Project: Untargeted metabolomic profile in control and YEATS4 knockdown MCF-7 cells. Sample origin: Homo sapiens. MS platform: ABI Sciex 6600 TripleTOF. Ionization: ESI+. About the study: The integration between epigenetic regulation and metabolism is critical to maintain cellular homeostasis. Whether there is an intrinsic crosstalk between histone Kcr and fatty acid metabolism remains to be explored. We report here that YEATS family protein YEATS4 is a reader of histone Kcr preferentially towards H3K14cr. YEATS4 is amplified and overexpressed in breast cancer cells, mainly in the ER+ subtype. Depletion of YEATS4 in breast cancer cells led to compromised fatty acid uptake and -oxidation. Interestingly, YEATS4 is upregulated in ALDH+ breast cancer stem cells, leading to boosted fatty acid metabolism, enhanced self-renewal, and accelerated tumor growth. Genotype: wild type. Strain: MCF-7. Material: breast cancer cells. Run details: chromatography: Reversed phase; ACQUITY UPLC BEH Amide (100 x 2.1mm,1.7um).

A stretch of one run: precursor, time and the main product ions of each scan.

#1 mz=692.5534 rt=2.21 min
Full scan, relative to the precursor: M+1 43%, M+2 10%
184.0797 : 100%
692.5520 : 51%

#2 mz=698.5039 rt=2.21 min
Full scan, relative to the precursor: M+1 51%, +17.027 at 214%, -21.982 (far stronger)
86.0977 : 3%
184.0797 : 100%
515.4209 : 3%
639.4154 : 8%
692.5557 : 100%
698.5044 : 21%

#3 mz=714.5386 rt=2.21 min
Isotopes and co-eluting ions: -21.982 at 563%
184.0816 : 28%
561.5067 : 8%
573.5089 : 100%
655.4496 : 9%
702.5402 : 24%
714.5334 : 32%

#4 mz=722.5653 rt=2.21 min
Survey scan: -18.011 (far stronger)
86.1029 : 3%
146.9861 : 3%
184.0816 : 100%
185.0802 : 9%
186.0795 : 5%
440.7665 : 3%
496.3705 : 7%
573.5055 : 52%
655.4747 : 7%
714.5296 : 24%

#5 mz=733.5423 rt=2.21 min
184.0816 : 100%
185.0802 : 11%

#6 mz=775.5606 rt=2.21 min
184.0816 : 55%
185.0840 : 4%
733.5924 : 100%

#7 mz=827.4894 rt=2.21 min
100.0320 : 20%
184.0739 : 60%
185.0859 : 40%
538.0786 : 40%
683.4102 : 40%
706.5615 : 40%
726.5220 : 100%
742.5112 : 100%
775.5793 : 80%
809.6277 : 60%

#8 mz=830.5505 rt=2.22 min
184.0816 : 100%
428.5226 : 67%
726.5598 : 100%
728.5386 : 67%
732.5840 : 100%
742.5036 : 67%
786.6083 : 67%
794.5905 : 67%
809.5877 : 67%
827.6214 : 67%

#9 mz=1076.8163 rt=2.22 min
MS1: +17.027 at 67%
83.9286 : 14%
306.2319 : 14%
307.9411 : 14%
326.9413 : 14%
393.8903 : 14%
403.9361 : 14%
533.9106 : 14%
536.6288 : 14%
830.5269 : 57%
1076.8088 : 100%

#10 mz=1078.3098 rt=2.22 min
161.9561 : 25%
343.7950 : 25%
389.4374 : 25%
462.7195 : 25%
726.5522 : 50%
727.5375 : 50%
728.5500 : 50%
988.0556 : 50%
1076.7949 : 100%
1078.2988 : 50%

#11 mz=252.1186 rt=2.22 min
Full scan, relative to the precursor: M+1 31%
73.0314 : 4%
99.0477 : 5%
101.0635 : 4%
117.0561 : 4%
119.0426 : 4%
136.0657 : 100%
196.0658 : 4%

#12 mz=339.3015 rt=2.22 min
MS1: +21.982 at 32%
43.0508 : 40%
55.0563 : 40%
56.0514 : 40%
57.0363 : 40%
67.0577 : 40%
69.0704 : 80%
81.0706 : 40%
83.0874 : 40%
109.1008 : 60%
136.0673 : 100%

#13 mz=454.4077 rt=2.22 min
46.0531 : 8%
49.9907 : 8%
60.0828 : 16%
85.0317 : 59%
177.1708 : 16%
283.1980 : 16%
293.2976 : 16%
301.1354 : 16%
395.3280 : 25%
454.4043 : 100%

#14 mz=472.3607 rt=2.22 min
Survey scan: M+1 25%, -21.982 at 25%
42.0707 : 8%
60.0807 : 15%
67.0542 : 8%
79.0536 : 15%
85.0304 : 23%
105.0596 : 8%
119.0840 : 8%
437.2242 : 15%
454.3954 : 23%
472.3584 : 100%

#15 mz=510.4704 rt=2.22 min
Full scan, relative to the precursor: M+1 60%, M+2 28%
54.0226 : 4%
60.0861 : 4%
71.0892 : 4%
85.0330 : 17%
111.1152 : 4%
119.0901 : 4%
209.1976 : 9%
339.2655 : 9%
472.3706 : 9%
510.4683 : 100%

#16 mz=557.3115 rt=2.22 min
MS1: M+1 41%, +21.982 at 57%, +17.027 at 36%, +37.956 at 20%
67.9514 : 8%
93.0745 : 8%
98.9861 : 8%
119.0871 : 8%
133.1033 : 8%
293.2375 : 17%
311.2521 : 13%
385.2885 : 100%
510.4778 : 45%
557.3118 : 13%

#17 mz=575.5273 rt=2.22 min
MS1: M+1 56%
81.0770 : 7%
83.0887 : 7%
95.0892 : 7%
97.1020 : 7%
99.0798 : 7%
119.0855 : 7%
121.1046 : 7%
385.2968 : 11%
386.2960 : 18%
575.5300 : 100%

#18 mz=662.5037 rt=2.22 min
44.0515 : 4%
86.0990 : 4%
93.0718 : 4%
104.9861 : 4%
109.1067 : 8%
115.0757 : 4%
184.0797 : 41%
307.6994 : 8%
521.4720 : 100%
575.5367 : 21%

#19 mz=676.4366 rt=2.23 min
184.0797 : 100%

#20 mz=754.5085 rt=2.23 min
86.0990 : 6%
184.0778 : 92%
535.4933 : 4%
549.5193 : 4%
571.4946 : 12%
676.5206 : 100%
695.4916 : 36%
711.4712 : 4%

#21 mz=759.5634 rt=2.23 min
184.0778 : 100%
185.0821 : 14%
754.5653 : 10%

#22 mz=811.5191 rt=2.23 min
184.0797 : 39%
185.0821 : 5%
262.0646 : 5%
726.5220 : 17%
759.6116 : 100%

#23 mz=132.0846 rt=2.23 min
41.0425 : 33%
43.0582 : 33%
44.0525 : 33%
58.0663 : 33%
62.9296 : 67%
69.0716 : 33%
77.0399 : 100%
79.0474 : 33%
86.0964 : 67%
117.0637 : 67%

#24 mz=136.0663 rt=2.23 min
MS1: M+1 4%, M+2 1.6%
65.0146 : 6%
67.0301 : 8%
92.0254 : 20%
94.0411 : 8%
109.0539 : 8%
119.0380 : 100%
136.0673 : 47%

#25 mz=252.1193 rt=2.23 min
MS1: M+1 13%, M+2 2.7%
117.0561 : 5%
119.0380 : 6%
136.0657 : 100%

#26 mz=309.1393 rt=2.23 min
53.9885 : 8%
59.0600 : 24%
91.0573 : 40%
100.0390 : 40%
119.0396 : 16%
128.0545 : 100%
136.0690 : 70%
174.0663 : 49%
177.1091 : 16%
263.1328 : 16%

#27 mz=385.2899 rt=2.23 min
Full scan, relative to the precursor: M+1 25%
55.0574 : 33%
65.0418 : 33%
67.0531 : 83%
79.0562 : 83%
81.0757 : 50%
91.0559 : 100%
93.0746 : 67%
95.0838 : 50%
105.0740 : 33%
119.0886 : 67%

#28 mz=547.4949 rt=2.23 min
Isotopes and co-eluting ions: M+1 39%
55.0543 : 8%
67.0577 : 8%
69.0728 : 8%
81.0732 : 8%
83.0913 : 8%
97.1048 : 12%
121.1031 : 21%
135.1231 : 12%
237.2335 : 12%
547.4953 : 100%

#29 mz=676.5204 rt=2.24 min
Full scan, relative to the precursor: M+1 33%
184.0797 : 100%
676.5135 : 37%

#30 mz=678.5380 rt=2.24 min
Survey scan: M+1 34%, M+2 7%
184.0797 : 100%
678.5364 : 44%
